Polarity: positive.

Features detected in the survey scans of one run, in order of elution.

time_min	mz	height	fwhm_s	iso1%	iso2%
5.95	741.223	9.9e0	6	-	-
5.96	112.966	1.7e1	6	-	-
5.96	111.523	7.9e0	6	-	-
5.96	140.960	7.1e0	3	-	-
5.97	110.022	1.7e1	12	-	-
5.98	211.136	3.5e1	3	-	-
5.98	158.007	1.7e1	4	-	-
5.98	145.930	1.6e1	5	-	-
5.98	100.510	1.4e1	22	-	-
5.98	282.053	1.1e1	5	-	-
5.98	156.994	6.1e0	4	-	-
5.99	159.968	1.8e1	5	-	-
5.99	100.012	5.1e0	6	-	-
6.00	111.987	3.1e1	8	-	-
6.00	139.987	1.3e1	6	-	-
6.02	1209.210	7.3e0	6	-	-
6.03	201.007	8.1e0	5	-	-
6.04	117.967	6.1e0	6	-	-
6.04	451.145	4.1e0	3	-	-
6.05	659.205	3.8e1	3	-	-
6.05	114.976	9.1e0	5	-	-
6.05	1048.124	7.1e0	4	-	-
6.06	156.967	1.3e1	5	-	-
6.07	111.983	2.2e1	7	-	-
6.07	100.512	1.6e1	9	-	-
6.07	557.184	1.3e1	4	-	-
6.11	110.020	1.9e1	15	-	-
6.11	1495.542	4.1e0	3	-	-
6.12	761.189	1.0e1	4	-	-
6.13	158.006	2.2e1	5	-	-
6.13	169.984	1.2e1	5	-	-
6.13	159.971	1.2e1	4	-	-
6.15	114.977	7.1e0	5	-	-
6.16	111.522	1.0e1	5	-	-
6.16	113.021	5.4e0	3	-	-
6.17	156.970	1.4e1	4	-	-
6.18	137.988	5.8e0	4	-	-
6.19	117.958	9.1e0	4	-	-
6.19	201.011	9.1e0	4	-	-
6.19	130.010	7.1e0	4	-	-
6.20	112.018	3.4e1	27	-	-
6.20	159.963	1.4e1	5	-	-
6.20	241.889	1.4e1	8	-	-
6.20	114.973	1.0e1	4	-	-
6.22	558.177	1.8e1	4	-	-
6.22	557.163	3.8e1	4	-	-
6.22	111.985	2.1e1	6	-	-
6.22	115.969	1.6e1	7	-	-
6.23	154.996	1.7e1	9	-	-
6.23	115.078	1.5e1	3	-	-
6.23	102.016	1.0e1	2	-	-
6.24	117.933	8.2e0	3	-	-
6.26	331.085	1.6e1	4	-	-
6.26	184.982	1.2e1	7	-	-
6.26	509.159	1.0e1	4	-	-
6.28	689.217	3.0e1	6	-	-
6.28	112.965	1.3e1	5	-	-
6.28	111.517	6.1e0	7	-	-
6.29	145.936	1.5e1	7	-	-
6.29	125.964	6.0e0	3	-	-
6.30	161.134	2.0e1	4	-	-
6.30	139.992	1.1e1	3	-	-
6.31	481.314	2.6e1	6	-	-
6.32	431.141	2.0e1	4	-	-
6.32	158.004	1.2e1	9	-	-
6.33	209.159	1.2e1	5	-	-
6.33	114.982	6.8e0	6	-	-
6.35	478.156	1.6e1	4	-	-
6.35	111.520	7.3e0	5	-	-
6.37	779.260	2.2e1	4	-	-
6.37	817.214	1.2e1	3	-	-
6.37	130.006	7.1e0	3	-	-
6.38	548.293	9.1e0	4	-	-
6.39	556.159	2.7e1	5	-	-
6.39	417.082	1.4e1	5	-	-
6.39	255.216	1.9e1	4	-	-
6.39	169.981	1.4e1	5	-	-
6.39	659.141	1.3e1	4	-	-
6.39	201.006	1.0e1	4	-	-
6.39	117.959	1.0e1	13	-	-
6.39	575.182	9.1e0	5	-	-
6.40	115.966	1.8e1	9	-	-
6.40	159.970	1.1e1	4	-	-
6.40	199.997	6.1e0	5	-	-
6.41	803.231	8.1e0	5	-	-
6.41	149.129	7.1e0	3	-	-
6.44	101.011	6.1e0	5	-	-
6.45	195.142	8.1e0	3	-	-
6.47	112.961	1.3e1	9	-	-
6.47	303.879	5.1e0	4	-	-
6.47	102.038	4.1e0	4	-	-
6.51	171.991	1.9e1	6	-	-
6.52	140.994	5.1e0	7	-	-
6.55	100.507	1.3e1	4	-	-
6.56	158.004	1.7e1	6	-	-
6.56	184.992	9.1e0	4	-	-
6.56	111.518	9.1e0	5	-	-
6.57	102.015	1.1e1	3	-	-
6.57	505.284	5.1e0	4	-	-
6.58	730.385	4.1e0	6	-	-
